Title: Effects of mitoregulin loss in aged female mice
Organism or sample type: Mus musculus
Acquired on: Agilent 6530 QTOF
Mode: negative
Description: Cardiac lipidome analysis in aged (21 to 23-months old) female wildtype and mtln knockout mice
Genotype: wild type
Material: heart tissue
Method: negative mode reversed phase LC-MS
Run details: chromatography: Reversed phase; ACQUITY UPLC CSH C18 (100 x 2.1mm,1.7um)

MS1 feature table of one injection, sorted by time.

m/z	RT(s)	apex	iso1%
312.1	626	3.8e2	-
311.2	626	3.8e2	-
664.6	626	3.7e2	-
405.3	626	3.5e2	-
100.9	628	2.7e2	-
688.6	629	4.4e2	-
829.6	629	3.9e2	-
715.6	629	3.8e2	-
807.6	629	2.4e2	-
846.7	631	5.3e2	-
745.6	631	3.5e2	-
836.6	633	5.3e2	-
938.6	633	4.7e2	-
650.6	636	3.9e2	-
1058.7	638	3.0e2	-
609.6	638	2.8e2	-
1057.7	640	3.8e2	-
761.6	641	3.5e2	-
183.0	641	2.7e2	-
720.5	645	2.9e2	-
695.6	649	3.9e2	-
827.6	651	3.4e2	-
720.5	652	2.8e2	-
707.6	654	4.2e2	-
316.7	660	4.1e2	-
751.5	660	3.4e2	-
1028.8	662	2.6e2	-
853.6	663	2.9e2	-
887.7	664	4.8e2	67
890.7	664	3.7e2	-
827.6	665	5.5e2	67
211.9	665	4.5e2	-
379.3	665	4.3e2	-
796.6	665	3.9e2	-
803.6	665	2.8e2	-
916.7	665	4.1e2	-
491.4	666	4.7e2	-
763.6	671	4.9e2	-
682.6	674	3.1e2	-
691.5	675	3.1e2	-
808.6	677	3.9e2	-
828.6	677	3.5e2	-
795.5	680	3.2e2	-
796.0	680	2.8e2	-
762.6	681	5.3e2	63
443.2	681	4.3e2	-
792.6	686	3.2e2	-
876.6	686	2.5e2	-
874.6	687	3.2e2	-
803.6	687	4.5e2	-
183.0	687	3.0e2	-
316.7	689	3.1e2	-
1493.9	692	5.3e2	93
691.5	692	3.3e2	-
586.3	693	4.1e2	-
761.7	695	3.4e2	-
793.6	700	3.3e2	-
789.5	701	2.7e2	-
211.9	703	3.9e2	-
316.7	703	3.3e2	-
1570.0	706	3.5e2	125
1522.0	708	3.6e2	-
874.6	708	2.6e2	-
691.5	709	3.3e2	-
586.3	711	4.1e2	-
830.6	717	2.9e2	-
316.7	718	2.7e2	-
680.7	720	3.4e2	-
491.4	721	4.9e2	-
761.0	722	4.3e2	-
760.5	723	4.9e2	50
773.0	723	4.4e2	-
776.5	723	3.7e2	-
773.5	723	3.2e2	-
1395.9	724	3.2e2	-
834.6	724	2.4e2	-
735.5	726	2.8e2	-
876.6	727	2.2e2	-
855.6	732	2.5e2	-
806.6	739	2.9e2	-
761.5	745	4.5e2	-
887.5	745	2.9e2	-
762.0	746	3.9e2	-
778.6	746	2.7e2	-
830.6	747	3.2e2	-
855.6	749	3.3e2	-
1397.9	749	3.1e2	-
789.5	750	2.5e2	-
863.7	759	3.3e2	-
1188.9	759	4.1e2	-
1188.4	761	4.8e2	-
862.7	761	5.4e2	-
738.0	763	4.6e2	-
737.5	764	5.3e2	56
750.0	765	3.2e2	-
748.5	765	2.6e2	-
789.5	766	2.7e2	-
749.5	768	3.5e2	-
1526.0	771	3.5e2	101
830.6	771	3.1e2	-
